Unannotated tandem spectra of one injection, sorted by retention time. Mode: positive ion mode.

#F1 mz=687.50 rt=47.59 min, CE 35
-----
317.23 <10%>
318.38 <4%>
429.07 <5%>
430.04 <4%>
573.40 <78%>
574.44 <79%>
575.42 <100%>
627.47 <4%>
-----

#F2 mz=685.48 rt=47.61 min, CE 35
-----
317.26 <9%>
341.12 <3%>
428.98 <6%>
573.42 <100%>
667.26 <3%>
-----

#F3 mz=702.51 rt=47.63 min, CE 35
-----
541.34 <30%>
542.35 <7%>
573.53 <100%>
589.37 <3%>
684.64 <9%>
685.29 <38%>
-----

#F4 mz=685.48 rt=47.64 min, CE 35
-----
317.31 <7%>
429.12 <6%>
573.40 <100%>
667.47 <3%>
-----

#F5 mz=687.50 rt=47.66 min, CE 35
-----
317.21 <5%>
318.27 <4%>
429.10 <3%>
573.47 <63%>
574.40 <71%>
575.38 <100%>
-----

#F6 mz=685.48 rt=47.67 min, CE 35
-----
317.29 <9%>
429.04 <7%>
573.44 <100%>
-----

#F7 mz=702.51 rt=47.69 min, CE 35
-----
541.46 <10%>
573.39 <100%>
685.03 <42%>
-----

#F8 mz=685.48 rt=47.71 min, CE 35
-----
317.37 <8%>
429.03 <5%>
571.48 <3%>
573.40 <100%>
-----

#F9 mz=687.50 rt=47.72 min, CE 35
-----
317.40 <8%>
429.20 <5%>
430.18 <3%>
573.40 <84%>
574.46 <81%>
575.42 <100%>
640.73 <3%>
667.43 <4%>
668.52 <4%>
-----

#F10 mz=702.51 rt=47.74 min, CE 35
-----
541.34 <5%>
573.41 <100%>
684.38 <5%>
685.10 <40%>
-----

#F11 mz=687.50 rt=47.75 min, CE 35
-----
317.23 <8%>
572.84 <7%>
573.48 <73%>
574.43 <81%>
575.42 <100%>
667.37 <4%>
668.49 <3%>
-----

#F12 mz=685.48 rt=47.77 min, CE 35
-----
317.32 <6%>
429.00 <5%>
571.26 <3%>
573.42 <100%>
-----

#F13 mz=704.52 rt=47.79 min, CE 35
-----
413.23 <6%>
533.33 <8%>
573.49 <77%>
574.58 <62%>
575.43 <100%>
685.01 <82%>
686.12 <45%>
687.06 <57%>
-----

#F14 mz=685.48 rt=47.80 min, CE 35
-----
317.25 <10%>
429.02 <6%>
571.48 <3%>
573.40 <100%>
-----

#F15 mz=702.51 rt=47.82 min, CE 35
-----
573.43 <100%>
685.01 <44%>
-----

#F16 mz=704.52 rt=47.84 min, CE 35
-----
413.29 <4%>
533.29 <7%>
573.43 <76%>
574.45 <55%>
575.45 <100%>
684.45 <13%>
685.09 <74%>
686.08 <44%>
686.98 <39%>
-----

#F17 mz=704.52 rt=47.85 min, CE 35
-----
413.27 <4%>
533.30 <5%>
573.43 <71%>
574.44 <48%>
575.41 <100%>
684.56 <10%>
685.17 <65%>
686.10 <40%>
687.13 <49%>
-----

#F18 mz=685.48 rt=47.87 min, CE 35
-----
317.33 <7%>
429.09 <4%>
573.48 <100%>
667.37 <3%>
-----

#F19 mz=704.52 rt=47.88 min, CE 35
-----
413.31 <3%>
533.37 <3%>
573.45 <69%>
574.45 <48%>
575.41 <100%>
684.43 <10%>
685.12 <56%>
686.14 <35%>
687.12 <42%>
-----

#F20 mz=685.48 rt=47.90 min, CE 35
-----
317.25 <7%>
429.14 <7%>
571.33 <4%>
573.42 <100%>
666.22 <4%>
667.38 <4%>
-----

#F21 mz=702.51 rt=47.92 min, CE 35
-----
573.46 <100%>
685.14 <42%>
-----

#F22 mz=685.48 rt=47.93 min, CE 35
-----
317.31 <8%>
429.02 <5%>
430.02 <3%>
573.41 <100%>
665.54 <3%>
667.27 <4%>
-----

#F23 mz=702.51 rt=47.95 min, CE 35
-----
573.42 <100%>
685.04 <44%>
-----

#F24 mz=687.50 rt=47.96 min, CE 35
-----
317.37 <6%>
429.02 <4%>
429.97 <4%>
573.46 <79%>
574.41 <81%>
575.42 <100%>
667.22 <3%>
668.54 <4%>
-----

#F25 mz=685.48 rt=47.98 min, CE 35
-----
317.34 <7%>
429.03 <4%>
571.40 <3%>
573.40 <100%>
665.33 <4%>
-----

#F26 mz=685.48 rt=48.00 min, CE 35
-----
317.30 <8%>
429.01 <6%>
573.38 <100%>
667.33 <4%>
-----

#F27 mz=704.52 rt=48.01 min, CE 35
-----
573.46 <55%>
574.46 <46%>
575.45 <100%>
684.44 <6%>
685.14 <43%>
686.19 <36%>
687.19 <36%>
-----

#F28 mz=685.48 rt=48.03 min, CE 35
-----
317.37 <7%>
429.05 <6%>
571.42 <4%>
573.40 <100%>
-----

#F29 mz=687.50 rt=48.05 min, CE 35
-----
313.34 <3%>
317.30 <5%>
573.42 <50%>
574.45 <65%>
575.38 <100%>
667.37 <3%>
-----

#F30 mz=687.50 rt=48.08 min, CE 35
-----
317.20 <7%>
429.15 <4%>
573.46 <77%>
574.45 <79%>
575.42 <100%>
667.53 <5%>
669.28 <4%>
-----

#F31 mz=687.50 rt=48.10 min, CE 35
-----
317.34 <8%>
318.35 <3%>
429.20 <3%>
430.20 <4%>
573.42 <74%>
574.40 <80%>
575.44 <100%>
668.87 <4%>
-----

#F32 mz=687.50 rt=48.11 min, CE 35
-----
317.23 <7%>
573.39 <59%>
574.39 <76%>
575.41 <100%>
-----

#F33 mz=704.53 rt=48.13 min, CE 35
-----
573.49 <59%>
574.44 <48%>
575.43 <100%>
684.29 <7%>
685.09 <51%>
686.14 <34%>
687.08 <44%>
-----

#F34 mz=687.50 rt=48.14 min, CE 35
-----
317.22 <8%>
429.09 <4%>
430.12 <3%>
573.38 <70%>
574.41 <79%>
575.52 <100%>
667.38 <6%>
668.40 <3%>
-----

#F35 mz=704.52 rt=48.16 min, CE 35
-----
573.44 <91%>
574.58 <74%>
575.46 <100%>
667.19 <4%>
668.13 <3%>
685.07 <89%>
686.15 <45%>
687.11 <53%>
-----

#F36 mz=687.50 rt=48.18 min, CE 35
-----
317.30 <8%>
573.45 <77%>
574.42 <78%>
575.44 <100%>
667.28 <3%>
668.36 <4%>
-----

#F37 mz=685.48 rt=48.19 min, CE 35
-----
317.26 <7%>
429.10 <4%>
571.32 <4%>
573.36 <100%>
667.22 <4%>
-----

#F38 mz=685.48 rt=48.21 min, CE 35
-----
317.34 <6%>
341.10 <3%>
429.05 <7%>
571.30 <4%>
572.83 <9%>
573.43 <100%>
667.34 <3%>
-----

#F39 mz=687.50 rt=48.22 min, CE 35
-----
317.36 <5%>
573.39 <58%>
574.41 <66%>
575.45 <100%>
-----

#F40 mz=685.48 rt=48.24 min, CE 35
-----
317.36 <8%>
428.99 <5%>
571.45 <3%>
573.41 <100%>
665.27 <3%>
667.18 <3%>
-----

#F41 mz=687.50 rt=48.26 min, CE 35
-----
317.25 <7%>
573.43 <70%>
574.39 <83%>
575.38 <100%>
668.24 <3%>
669.34 <4%>
-----

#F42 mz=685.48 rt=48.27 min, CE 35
-----
317.32 <5%>
429.29 <3%>
571.51 <3%>
573.40 <100%>
625.36 <4%>
-----

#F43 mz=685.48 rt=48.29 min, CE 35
-----
317.29 <8%>
429.02 <4%>
573.43 <100%>
625.38 <6%>
667.22 <6%>
-----

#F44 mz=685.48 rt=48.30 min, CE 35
-----
317.25 <5%>
429.03 <5%>
573.44 <100%>
625.24 <5%>
-----

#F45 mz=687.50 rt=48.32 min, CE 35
-----
317.28 <4%>
429.93 <3%>
573.38 <44%>
574.41 <80%>
575.48 <100%>
667.36 <3%>
668.26 <3%>
669.30 <4%>
-----

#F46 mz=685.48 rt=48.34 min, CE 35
-----
317.21 <9%>
341.07 <3%>
429.00 <7%>
571.54 <3%>
573.42 <100%>
625.25 <5%>
626.17 <4%>
-----

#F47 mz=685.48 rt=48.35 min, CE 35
-----
317.37 <7%>
341.01 <3%>
429.18 <5%>
573.39 <100%>
625.39 <5%>
666.25 <4%>
-----

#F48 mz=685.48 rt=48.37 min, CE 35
-----
317.31 <6%>
428.97 <5%>
571.58 <3%>
573.41 <100%>
574.47 <3%>
625.25 <6%>
-----

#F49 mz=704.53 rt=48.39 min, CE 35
-----
573.49 <55%>
574.44 <50%>
575.41 <100%>
684.45 <9%>
685.13 <63%>
686.14 <41%>
687.11 <41%>
-----

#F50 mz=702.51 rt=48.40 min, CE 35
-----
573.43 <100%>
685.03 <44%>
-----

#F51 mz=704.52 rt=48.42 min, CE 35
-----
573.41 <66%>
574.41 <48%>
575.42 <100%>
685.03 <71%>
686.07 <33%>
687.00 <43%>
-----

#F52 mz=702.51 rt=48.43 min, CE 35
-----
573.38 <100%>
685.04 <45%>
-----

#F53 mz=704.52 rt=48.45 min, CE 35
-----
573.43 <76%>
574.45 <60%>
575.53 <100%>
684.98 <82%>
686.17 <46%>
687.08 <35%>
-----

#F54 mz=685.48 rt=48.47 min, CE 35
-----
317.36 <8%>
428.96 <7%>
573.40 <100%>
625.33 <5%>
667.33 <3%>
-----

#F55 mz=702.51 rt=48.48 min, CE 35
-----
573.49 <100%>
685.01 <44%>
-----

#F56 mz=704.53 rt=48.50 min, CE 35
-----
573.47 <54%>
574.47 <54%>
575.47 <100%>
684.49 <13%>
685.16 <53%>
686.20 <40%>
687.19 <44%>
-----

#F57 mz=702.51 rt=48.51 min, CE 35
-----
573.44 <100%>
684.98 <45%>
-----

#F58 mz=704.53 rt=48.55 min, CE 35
-----
573.45 <100%>
574.46 <65%>
575.44 <91%>
684.37 <13%>
685.09 <94%>
686.20 <37%>
687.10 <35%>
-----

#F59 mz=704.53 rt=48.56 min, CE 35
-----
573.42 <63%>
574.55 <72%>
575.45 <100%>
685.00 <65%>
686.02 <34%>
686.91 <57%>
-----

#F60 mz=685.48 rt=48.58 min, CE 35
-----
317.24 <8%>
428.99 <5%>
571.32 <4%>
573.36 <100%>
574.41 <3%>
625.29 <4%>
667.09 <3%>
-----

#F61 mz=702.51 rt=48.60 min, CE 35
-----
573.42 <100%>
684.58 <14%>
685.27 <36%>
-----

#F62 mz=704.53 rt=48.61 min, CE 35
-----
573.39 <75%>
574.40 <51%>
575.48 <100%>
684.42 <8%>
685.12 <67%>
686.10 <36%>
687.04 <42%>
-----

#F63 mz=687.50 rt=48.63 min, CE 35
-----
317.28 <6%>
429.00 <5%>
573.44 <100%>
-----

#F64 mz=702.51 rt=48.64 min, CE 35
-----
573.41 <100%>
684.57 <10%>
685.19 <37%>
-----

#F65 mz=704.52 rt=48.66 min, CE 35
-----
573.47 <97%>
574.48 <70%>
575.45 <100%>
684.45 <18%>
685.09 <85%>
686.10 <44%>
687.16 <44%>
-----

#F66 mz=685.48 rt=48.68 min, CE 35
-----
317.23 <8%>
428.92 <8%>
571.42 <4%>
573.37 <100%>
-----

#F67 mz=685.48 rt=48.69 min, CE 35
-----
317.37 <8%>
429.04 <5%>
573.39 <100%>
667.38 <3%>
-----

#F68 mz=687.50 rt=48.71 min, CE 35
-----
317.30 <8%>
428.89 <4%>
573.38 <100%>
574.40 <4%>
-----

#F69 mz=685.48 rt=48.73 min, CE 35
-----
317.40 <9%>
428.85 <5%>
573.43 <100%>
-----

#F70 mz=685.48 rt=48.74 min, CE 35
-----
317.16 <6%>
429.02 <5%>
573.40 <100%>
667.38 <4%>
-----

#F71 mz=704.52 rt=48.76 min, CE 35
-----
573.42 <53%>
574.49 <46%>
575.44 <100%>
684.44 <5%>
685.10 <54%>
686.13 <39%>
687.04 <43%>
-----

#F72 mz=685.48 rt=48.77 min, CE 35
-----
317.21 <8%>
341.03 <3%>
428.99 <4%>
571.44 <4%>
573.34 <100%>
574.26 <3%>
-----

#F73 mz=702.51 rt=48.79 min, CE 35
-----
573.44 <100%>
685.07 <45%>
-----

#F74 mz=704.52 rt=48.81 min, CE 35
-----
573.48 <73%>
574.48 <51%>
575.50 <100%>
684.42 <8%>
685.11 <64%>
686.18 <42%>
687.18 <34%>
-----

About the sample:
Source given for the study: Arabidopsis thaliana
Instrument: LTQ-FT (Thermo Fisher Scientific)
Sample: tissue: culture cell; organism: Arabidopsis thaliana; ecotype: T87
Title: Arabidopsis thaliana T87 culture cell metabolite analysis
